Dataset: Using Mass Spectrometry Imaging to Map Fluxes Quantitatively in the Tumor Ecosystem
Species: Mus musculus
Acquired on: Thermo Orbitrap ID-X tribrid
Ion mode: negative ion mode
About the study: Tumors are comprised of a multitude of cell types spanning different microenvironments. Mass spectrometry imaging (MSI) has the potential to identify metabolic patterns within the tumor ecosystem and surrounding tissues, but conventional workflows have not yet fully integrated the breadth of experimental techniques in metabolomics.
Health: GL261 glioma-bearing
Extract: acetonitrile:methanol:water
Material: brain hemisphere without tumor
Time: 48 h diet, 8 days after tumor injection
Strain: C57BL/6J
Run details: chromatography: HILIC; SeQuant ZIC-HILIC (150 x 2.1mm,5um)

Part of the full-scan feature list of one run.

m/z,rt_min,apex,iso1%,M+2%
665.782,13.26,3.0e3,-,-
171.960,13.26,2.7e3,-,-
559.816,13.26,2.5e3,-,-
168.973,13.26,2.3e3,-,-
181.009,13.26,2.3e3,-,-
348.388,13.26,2.1e3,-,-
244.963,13.26,2.0e3,-,-
362.890,13.26,1.9e3,-,-
401.370,13.26,1.8e3,-,-
84.991,13.29,1.7e4,-,-
612.799,13.29,1.1e4,-,-
98.022,13.29,5.9e3,-,-
203.987,13.29,5.1e3,-,-
718.764,13.29,5.0e3,-,-
479.832,13.29,4.9e3,-,-
96.977,13.29,4.4e3,-,-
100.002,13.29,2.9e3,-,-
654.790,13.29,1.8e3,-,-
122.966,13.32,2.1e4,8,8
140.978,13.32,8.5e3,-,-
256.927,13.32,7.1e3,-,-
182.989,13.32,5.5e3,-,-
173.495,13.32,5.3e3,-,-
250.940,13.32,2.5e3,-,-
124.983,13.32,1.9e3,-,-
182.931,13.36,8.3e3,-,-
101.981,13.36,2.2e3,-,-
204.913,13.39,1.6e4,-,-
138.941,13.39,8.9e3,-,-
98.025,13.42,3.5e3,-,-
456.836,13.42,3.1e3,-,-
284.898,13.42,3.0e3,-,-
375.869,13.42,2.7e3,-,-
178.928,13.42,2.1e3,-,-
302.904,13.42,2.0e3,-,-
310.878,13.45,2.2e4,-,-
350.870,13.45,1.5e4,-,-
178.934,13.45,1.4e4,-,-
180.952,13.45,9.3e3,-,-
416.841,13.45,8.1e3,-,-
162.947,13.45,7.6e3,-,-
118.957,13.45,7.1e3,-,-
432.816,13.45,6.9e3,-,-
198.905,13.45,5.6e3,-,-
288.896,13.45,5.4e3,-,-
93.019,13.45,5.2e3,-,-
121.041,13.45,3.8e3,-,-
206.911,13.45,3.7e3,-,-
114.980,13.45,3.4e3,-,-
340.859,13.45,3.0e3,-,-
246.904,13.45,2.4e3,-,-
326.851,13.49,1.5e4,-,-
366.844,13.49,7.9e3,-,-
274.887,13.49,7.8e3,-,-
382.818,13.49,6.6e3,-,-
100.965,13.49,5.8e3,-,-
91.031,13.49,4.7e3,-,-
448.790,13.49,3.9e3,-,-
262.878,13.49,3.1e3,-,-
266.914,13.49,2.8e3,-,-
200.942,13.49,2.2e3,-,-
396.825,13.49,1.9e3,-,-
77.970,13.49,1.9e3,-,-
118.958,13.52,3.2e4,-,-
260.880,13.52,2.8e4,-,-
342.825,13.52,1.5e4,-,-
126.905,13.52,9.9e3,-,-
166.936,13.52,7.1e3,-,-
184.929,13.52,6.2e3,-,-
234.895,13.52,5.5e3,-,-
304.870,13.52,5.0e3,-,-
282.888,13.52,4.9e3,-,-
244.932,13.52,4.5e3,-,-
98.025,13.52,3.5e3,-,-
356.833,13.52,3.1e3,-,-
121.029,13.52,2.9e3,-,-
296.895,13.52,2.9e3,-,-
344.823,13.52,2.8e3,-,-
252.905,13.52,2.5e3,-,-
140.940,13.52,2.3e3,-,-
114.936,13.52,2.2e3,-,-
183.935,13.52,2.2e3,-,-
92.035,13.55,3.7e4,-,-
76.970,13.55,3.5e4,-,-
276.854,13.55,2.6e4,-,-
154.915,13.55,1.8e4,-,-
144.954,13.55,1.3e4,-,-
194.908,13.55,1.1e4,-,-
92.022,13.55,8.1e3,-,-
290.861,13.55,7.8e3,-,-
196.926,13.55,6.2e3,-,-
95.980,13.55,5.9e3,-,-
92.025,13.55,5.0e3,-,-
162.953,13.55,4.9e3,-,-
398.792,13.55,4.3e3,-,-
480.737,13.55,3.3e3,-,-
420.799,13.55,3.0e3,-,-
372.806,13.55,2.6e3,-,-
458.756,13.55,2.1e3,-,-
412.799,13.55,2.0e3,-,-
93.009,13.55,1.9e3,-,-
334.851,13.55,1.8e3,-,-
111.020,13.55,1.8e3,-,-
358.799,13.58,1.4e4,-,-
320.843,13.58,8.2e3,-,-
88.040,13.58,5.5e3,-,-
74.968,13.58,5.4e3,-,-
278.852,13.58,5.2e3,-,-
360.797,13.58,4.0e3,-,-
414.766,13.58,3.5e3,-,-
262.904,13.58,3.2e3,-,-
139.975,13.58,3.0e3,-,-
242.895,13.58,2.3e3,-,-
74.991,13.58,2.3e3,-,-
310.890,13.58,1.8e3,-,-
162.982,13.58,1.8e3,-,-
162.947,13.62,3.6e4,-,-
154.915,13.62,2.8e4,-,-
103.039,13.62,2.8e4,-,-
95.986,13.62,2.6e4,-,-
260.906,13.62,2.3e4,-,-
78.958,13.62,2.2e4,-,-
114.980,13.62,1.8e4,-,-
100.965,13.62,1.7e4,-,-
158.970,13.62,1.5e4,-,-
236.858,13.62,1.2e4,-,-
161.953,13.62,9.9e3,-,-
250.869,13.62,9.9e3,-,-
306.835,13.62,7.7e3,-,-
374.773,13.62,6.9e3,-,-
312.869,13.62,6.8e3,-,-
436.774,13.62,5.9e3,-,-
134.047,13.62,4.7e3,-,-
156.914,13.62,3.4e3,-,-
298.862,13.62,3.3e3,-,-
438.773,13.62,3.2e3,-,-
338.815,13.62,3.1e3,-,-
496.711,13.62,2.9e3,-,-
138.935,13.62,2.2e3,-,-
240.857,13.62,1.9e3,-,-
258.927,13.62,1.9e3,-,-
596.669,13.62,1.7e3,-,-
292.828,13.65,2.5e4,3,28
72.969,13.65,1.2e4,-,-
336.817,13.65,1.2e4,-,-
210.882,13.65,7.9e3,-,-
89.024,13.65,6.7e3,-,-
182.910,13.65,5.4e3,-,-
474.729,13.65,3.3e3,-,-
162.945,13.65,2.8e3,-,-
430.741,13.65,2.1e3,-,-
296.874,13.65,2.0e3,-,-
476.728,13.65,2.0e3,-,-
74.968,13.68,5.2e3,-,-
350.825,13.68,3.9e3,-,-
376.771,13.68,2.9e3,-,-
212.908,13.68,2.8e3,-,-
97.984,13.68,1.9e3,-,-
214.911,13.71,6.9e3,-,-
127.897,13.71,2.0e3,-,-
173.496,13.75,5.3e3,-,-
116.962,13.75,5.0e3,-,-
107.934,13.75,4.3e3,-,-
91.040,13.75,4.3e3,-,-
388.780,13.75,3.6e3,-,-
91.024,13.75,2.5e3,-,-
116.964,13.75,2.1e3,-,-
116.963,13.75,2.1e3,-,-
234.936,13.78,2.1e4,-,-
94.993,13.78,1.2e4,-,-
99.020,13.78,3.5e3,-,-
101.024,13.81,1.4e4,-,-
96.977,13.81,5.8e3,-,-
272.892,13.81,5.4e3,-,-
98.025,13.81,4.1e3,-,-
372.807,13.81,3.5e3,-,-
158.950,13.81,3.2e3,-,-
450.780,13.81,2.5e3,-,-
496.714,13.81,1.9e3,-,-
115.040,13.81,1.8e3,-,-
428.773,13.81,1.7e3,-,-
196.939,13.85,2.7e4,-,-
426.832,13.85,5.0e3,-,-
464.788,13.85,4.8e3,-,-
75.009,13.85,2.9e3,-,-
96.970,13.85,2.5e3,-,-
117.019,13.85,2.4e3,-,-
179.056,13.85,2.0e3,-,-
133.014,13.88,6.2e3,-,-
176.961,13.88,5.3e3,-,-
448.815,13.88,4.7e3,-,-
87.009,13.88,4.6e3,-,-
157.123,13.88,4.4e3,-,-
272.880,13.88,2.0e3,-,-
310.835,13.88,1.7e3,-,-
89.024,13.92,1.3e4,-,-
388.877,13.92,7.2e3,-,-
410.859,13.92,7.1e3,-,-
191.019,13.92,6.8e3,-,-
274.887,13.92,4.8e3,-,-
